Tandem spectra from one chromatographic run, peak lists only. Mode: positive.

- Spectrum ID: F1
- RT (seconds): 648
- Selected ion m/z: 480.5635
mass/charge;intensity
151.1546;1892
164.0975;2026
179.1135;2026
184.7777;1846
226.0898;2477
226.2514;4052
230.2487;1801
240.2314;1981
242.2813;1801
243.0653;1981
243.9380;1892
243.9753;2791
254.1416;2341
255.2819;3017
256.3029;5721
265.1179;1846
316.1554;1892
344.9657;1981
382.7645;1892
410.2072;2433
441.2973;9999
442.3056;6800
452.0474;1981
464.5150;3423
477.3078;2251
478.2785;2386
478.3641;2522
478.5370;1801

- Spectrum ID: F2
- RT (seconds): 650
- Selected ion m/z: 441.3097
mass/charge;intensity
107.9956;4456
109.1279;4456
121.1330;6384
123.1435;6141
148.1538;5901
160.0186;5540
198.1926;4456
227.0047;5057
235.2310;4578
260.9556;4696
273.2381;4456
274.7537;4939
275.1960;5779
276.7137;5300
284.8885;5178
302.9484;4578
306.9789;6022
315.2396;9634
319.7739;4939
371.2570;5057
375.2231;5661
382.4367;7825
406.3115;5418
426.4075;4578
438.3492;6502
439.3441;5418
439.4195;6141
439.4493;9999

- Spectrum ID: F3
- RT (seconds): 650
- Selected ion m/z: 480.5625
mass/charge;intensity
84.0208;1588
141.0007;1932
142.1683;1717
159.0039;2317
165.1145;1846
175.9970;1717
184.1133;1588
198.0273;1803
206.1077;1759
227.0187;1631
234.0937;2661
244.0026;1631
256.3237;2188
306.9770;1717
344.0810;1631
397.1094;2146
407.3365;1673
436.4907;1846
441.4125;9999
442.4137;3821
452.0175;1717
457.4845;1759
458.0807;1673
469.4482;1803
477.4317;2103
477.4816;1803
478.3729;1588

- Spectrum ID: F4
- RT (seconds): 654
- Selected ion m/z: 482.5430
mass/charge;intensity
159.1642;425
174.1113;410
227.0738;425
441.5241;1896
442.5265;687
480.7956;9999

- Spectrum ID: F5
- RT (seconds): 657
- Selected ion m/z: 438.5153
mass/charge;intensity
140.1467;4401
198.9218;4500
307.0512;5000
322.3022;4000
325.8716;3700
327.1378;3501
365.2518;3501
369.9770;4000
371.3509;9999
372.3600;4700
395.3201;4602
397.4484;4200
399.4591;4401
422.2264;4700
435.6750;3901

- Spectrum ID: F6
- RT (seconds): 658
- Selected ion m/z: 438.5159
mass/charge;intensity
98.1090;6835
156.1215;6669
159.0484;7831
227.0634;8168
230.8900;6332
254.0037;7333
291.0894;5834
315.3213;8832
322.0199;6166
325.3651;7665
338.3507;7499
347.3073;9335
355.1980;6166
371.3508;6332
372.3504;5834
373.0734;6332
397.4563;7001
420.6733;5834
436.2320;9999

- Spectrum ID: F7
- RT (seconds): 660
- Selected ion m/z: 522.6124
mass/charge;intensity
153.1224;4271
159.0029;5047
165.1655;4660
184.9354;9999
216.9765;4466
253.9358;4563
256.2884;4174
329.7415;4271
352.8867;5144
377.3966;4271
382.1055;4758
388.8388;4563
388.9464;9321
406.9586;5436
434.1029;4949
455.4246;6890
478.2215;4758
489.4207;4563
489.9228;4368
504.4129;4563
507.5560;4855
517.9675;4466
519.4680;6212
519.5408;7474
520.0852;5047
520.5385;5728
520.7064;6212
520.7150;5144

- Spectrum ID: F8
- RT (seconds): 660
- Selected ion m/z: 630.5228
mass/charge;intensity
149.1292;2110
203.1577;1673
214.2068;2910
214.7927;2110
221.1734;1782
227.0071;9999
235.1575;1782
236.2729;2037
305.2842;2618
311.2988;2037
328.2361;1564
331.2577;1854
344.3207;1819
363.0146;6474
369.4349;1819
375.3038;1564
431.0177;4946
465.4671;1564
531.5045;1746
539.5560;1928
569.4521;1854
583.4927;1928
627.5417;1637
627.6063;3274
628.5050;1600
628.5811;3237
628.7164;1854
628.8194;1709

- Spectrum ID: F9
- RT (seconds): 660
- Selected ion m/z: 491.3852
mass/charge;intensity
202.9110;4683
215.8442;4557
216.9808;6330
221.1755;5951
227.0085;9366
318.8737;4557
363.8817;5316
375.2768;6836
378.9101;5569
390.4654;5569
407.4125;6204
427.3489;4936
439.4525;7975
445.5026;4936
448.8910;5189
451.4781;5951
451.8859;5569
452.4700;4810
453.4702;5569
453.9404;5442
455.4556;4936
457.3947;5189
488.5494;4683
488.9527;6204
489.3580;5824
489.4092;6710
489.4850;4936
489.5574;9999

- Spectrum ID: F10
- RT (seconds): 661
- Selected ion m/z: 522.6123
mass/charge;intensity
137.0995;2268
179.1711;2165
184.8873;4483
226.9478;2319
244.1169;2371
247.8531;2165
252.8748;3866
267.2724;2783
270.3164;9999
271.3137;3557
288.9139;4227
320.8668;3763
339.3497;2165
355.8041;2371
358.1505;2165
388.8614;2319
441.2894;2525
455.2536;3246
455.3111;2783
456.8596;2319
464.5148;3040
475.6995;2525
481.3416;3660
519.3192;2629
519.3883;2680
520.3871;3866
520.4227;3763
520.5810;4691

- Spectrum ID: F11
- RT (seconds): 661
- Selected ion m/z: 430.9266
mass/charge;intensity
127.1501;701
133.0977;946
148.1131;652
149.0204;604
157.9874;865
158.9642;2610
167.0364;620
184.8959;652
185.1284;718
217.1004;652
226.9507;9999
227.9491;914
228.9493;799
253.1892;669
294.9325;1191
312.2905;652
316.1642;652
388.9783;604
390.3701;848
391.3724;685
415.2386;750
428.2207;685
428.2738;848
428.7336;620
429.1487;604
429.2385;1044
429.3177;1566
429.3665;946

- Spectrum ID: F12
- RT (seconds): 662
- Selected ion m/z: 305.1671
mass/charge;intensity
129.0333;5861
173.0207;5514
207.9792;5056
220.7433;4712
235.1219;4250
236.8922;4023
238.9028;4481
238.9489;4712
249.1430;4597
263.1599;4250
303.1444;9999

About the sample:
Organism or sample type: Cyanobacteria
Acquired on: maXis
Preparation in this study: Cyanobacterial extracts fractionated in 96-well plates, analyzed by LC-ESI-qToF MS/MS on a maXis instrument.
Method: LC-ESI-qToF MS/MS, maXis
Study: Cyanobacteria
